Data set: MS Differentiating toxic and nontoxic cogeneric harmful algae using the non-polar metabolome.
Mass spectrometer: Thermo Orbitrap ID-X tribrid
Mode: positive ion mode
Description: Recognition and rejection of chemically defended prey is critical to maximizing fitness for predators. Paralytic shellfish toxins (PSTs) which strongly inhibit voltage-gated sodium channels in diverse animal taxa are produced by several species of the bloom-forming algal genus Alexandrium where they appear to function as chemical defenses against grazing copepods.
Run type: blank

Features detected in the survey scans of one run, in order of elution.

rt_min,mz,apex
2.34,665.437,1.5e5
2.34,256.264,1.4e5
2.34,960.683,1.2e5
2.34,1040.722,1.1e5
2.34,1000.678,1.0e5
2.34,1020.777,8.4e4
2.34,437.345,7.8e4
2.34,444.380,7.4e4
2.34,431.367,6.2e4
2.34,412.390,6.2e4
2.35,484.836,4.5e5
2.35,846.615,4.3e5
2.35,916.657,3.0e5
2.35,411.395,2.0e5
2.35,413.374,1.6e5
2.35,929.594,1.6e5
2.35,956.652,1.6e5
2.35,357.359,1.4e5
2.35,688.512,1.4e5
2.35,952.670,1.2e5
2.35,720.623,1.1e5
2.35,744.547,1.0e5
2.35,582.509,1.0e5
2.35,996.696,1.0e5
2.35,568.530,9.4e4
2.35,411.431,9.1e4
2.35,453.395,8.2e4
2.35,459.416,7.9e4
2.35,538.483,7.9e4
2.35,512.515,7.0e4
2.35,386.327,6.7e4
2.36,493.349,3.9e5
2.36,441.441,3.4e5
2.36,1603.174,3.2e5
2.36,698.641,2.4e5
2.36,1003.843,2.3e5
2.36,621.410,1.8e5
2.36,885.568,1.8e5
2.36,908.643,1.8e5
2.36,386.411,1.5e5
2.36,912.626,1.4e5
2.36,647.618,1.3e5
2.36,838.618,1.2e5
2.36,405.213,1.1e5
2.36,314.318,9.4e4
2.36,666.651,8.5e4
2.36,546.832,8.1e4
2.36,518.405,7.0e4
2.36,580.493,6.7e4
2.36,480.405,6.6e4
2.36,622.541,5.9e4
2.36,473.431,5.1e5
2.36,336.326,4.4e5
2.36,429.405,4.2e5
2.36,436.342,2.7e5
2.36,841.541,2.6e5
2.36,644.486,2.5e5
2.36,619.502,2.1e5
2.36,753.489,1.9e5
2.36,864.617,1.8e5
2.36,485.468,1.7e5
2.36,536.416,1.7e5
2.36,492.405,1.6e5
2.36,509.461,1.5e5
2.36,875.636,1.5e5
2.36,868.599,1.2e5
2.36,356.352,1.1e5
2.36,488.450,1.0e5
2.36,472.455,8.6e4
2.36,479.393,7.9e4
2.36,407.283,7.4e4
2.36,612.505,5.5e4
2.36,330.337,5.4e4
2.37,872.631,4.1e5
2.37,797.515,2.3e5
2.37,510.488,2.2e5
2.37,413.410,2.0e5
2.37,524.504,2.0e5
2.37,709.463,2.0e5
2.37,820.591,2.0e5
2.37,468.441,1.7e5
2.37,776.565,1.6e5
2.37,524.452,1.6e5
2.37,732.539,1.4e5
2.37,577.384,1.3e5
2.37,423.383,1.3e5
2.37,711.505,1.3e5
2.37,689.994,1.2e5
2.37,498.499,1.2e5
2.37,609.477,1.1e5
2.37,577.359,8.3e4
2.37,818.612,7.5e4
2.38,1661.216,3.1e5
2.38,506.218,2.2e5
2.38,452.494,1.9e5
2.38,382.310,1.7e5
2.38,173.448,1.6e5
2.38,282.279,1.6e5
2.38,667.479,1.5e5
2.38,770.668,1.2e5
